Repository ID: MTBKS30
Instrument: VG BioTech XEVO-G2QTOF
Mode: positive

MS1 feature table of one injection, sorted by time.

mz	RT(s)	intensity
623.384	324	7.7e2
454.269	324	5.5e2
387.200	324	7.1e2
267.172	324	5.1e2
387.206	324	6.3e2
576.295	324	1.1e3
158.961	324	7.3e2
231.051	324	7.8e2
305.248	324	8.5e2
1354.655	324	4.9e2
1269.648	324	4.7e2
785.425	325	9.7e2
1353.635	325	9.0e2
339.105	325	6.8e2
812.433	325	5.4e2
671.344	325	5.3e2
472.279	325	4.8e2
769.403	325	1.2e3
111.020	325	7.2e2
269.226	325	5.4e2
127.039	325	6.8e2
583.232	325	5.6e2
467.240	325	4.6e2
689.356	325	1.5e3
459.313	325	1.0e3
749.364	325	6.3e2
590.286	325	1.1e3
749.380	325	9.7e2
323.143	325	5.1e2
611.300	325	4.6e2
709.389	325	8.3e2
422.196	325	7.5e2
1269.646	325	5.0e2
329.245	325	6.1e2
548.261	326	8.5e2
502.325	326	7.5e2
558.292	326	5.8e2
710.332	326	5.3e2
805.341	326	1.3e3
486.254	326	5.2e2
739.327	326	4.9e2
273.223	326	7.2e2
453.263	326	4.8e2
341.161	326	1.2e3
785.413	326	1.1e3
610.306	326	1.0e3
590.275	326	9.2e2
805.351	326	7.8e2
297.170	326	1.2e3
255.211	326	1.5e3
588.264	326	4.6e2
483.312	326	1.5e3
127.039	326	9.1e2
285.223	326	6.5e2
690.358	326	4.8e2
323.150	326	1.1e3
422.201	326	1.0e3
486.262	326	6.0e2
407.290	327	8.6e2
459.318	327	7.2e2
273.220	327	5.1e2
827.460	327	4.9e2
359.175	327	1.4e3
323.157	327	1.0e3
548.250	327	7.4e2
710.288	327	5.2e2
710.305	327	6.8e2
205.071	327	5.7e2
486.250	327	4.9e2
329.249	327	4.6e2
177.055	327	1.4e3
784.431	327	6.3e2
551.242	327	9.6e2
287.235	327	8.6e2
827.438	327	7.6e2
483.319	327	1.2e3
408.264	327	1.0e3
301.217	327	1.0e3
459.165	327	5.8e2
709.318	327	1.4e3
483.310	327	1.3e3
552.233	327	7.2e2
1335.633	327	6.6e2
459.311	327	6.5e2
293.192	327	5.7e2
1336.616	327	5.2e2
569.238	327	4.7e2
305.248	328	1.2e3
471.281	328	4.8e2
571.309	328	4.7e2
283.206	328	1.2e3
466.271	328	7.9e2
239.179	328	6.8e2
311.199	328	1.0e3
339.109	328	9.0e2
171.101	328	5.2e2
175.150	328	5.0e2
359.177	328	4.9e2
173.153	328	9.7e2
285.186	328	6.3e2
267.180	328	5.4e2
705.354	328	4.6e2
287.238	328	9.8e2
436.257	328	6.5e2
1137.477	328	5.0e2
417.245	328	4.7e2
483.303	328	6.3e2
233.193	328	5.1e2
593.302	328	1.3e3
471.272	328	9.9e2
267.176	328	8.5e2
709.291	328	7.7e2
529.200	328	6.1e2
466.263	328	5.3e2
187.095	328	5.0e2
652.240	328	8.1e2
391.159	328	6.5e2
265.195	328	5.6e2
571.316	328	5.1e2
269.225	329	5.1e2
453.262	329	1.5e3
239.182	329	7.5e2
529.179	329	4.7e2
468.241	329	7.9e2
552.244	329	6.1e2
239.179	329	6.4e2
1367.608	329	9.2e2
1067.491	329	6.4e2
567.220	329	6.4e2
444.318	329	5.4e2
1193.547	329	1.1e3
311.204	329	9.1e2
1085.460	329	7.1e2
1050.453	329	5.5e2
187.058	329	4.9e2
1147.431	329	4.8e2
435.251	329	1.1e3
1194.567	329	9.5e2
406.205	329	8.6e2
1031.502	329	6.7e2
303.232	329	5.8e2
1123.524	329	5.2e2
1071.496	330	1.2e3
317.176	330	9.5e2
173.133	330	5.4e2
431.222	330	1.4e3
1368.607	330	6.0e2
171.093	330	5.2e2
187.062	330	5.0e2
550.202	330	4.8e2
409.174	330	1.0e3
451.246	330	5.8e2
1068.471	330	5.7e2
1086.457	330	5.4e2
529.190	330	1.3e3
285.222	330	8.7e2
469.256	330	8.0e2
305.249	330	6.7e2
1053.488	330	4.7e2
1183.482	330	5.5e2
705.364	330	5.2e2
407.293	330	1.1e3
1129.410	330	7.7e2
1205.454	330	7.2e2
1049.450	330	7.1e2
1089.510	330	6.1e2
1124.498	330	5.8e2
432.226	330	5.8e2
215.180	330	1.1e3
1087.474	330	7.4e2
1072.507	330	5.0e2
586.232	330	7.4e2
567.211	330	6.4e2
205.071	330	5.7e2
766.380	330	4.7e2
1193.565	330	1.6e3
317.173	330	1.0e3
423.289	330	9.8e2
177.056	330	5.6e2
618.260	330	5.2e2
159.117	330	5.0e2
705.345	331	1.1e3
107.085	331	8.5e2
233.190	331	6.5e2
705.353	331	1.0e3
1165.410	331	8.5e2
1184.425	331	7.3e2
529.178	331	6.5e2
1193.590	331	5.8e2
126.100	331	8.1e2
1152.461	331	6.8e2
1205.439	331	4.9e2
1105.495	331	1.3e3
549.201	331	9.8e2
431.212	331	5.8e2
1068.457	331	5.7e2
586.212	331	5.6e2
1365.593	331	5.3e2
1493.561	331	5.0e2
413.211	331	4.6e2
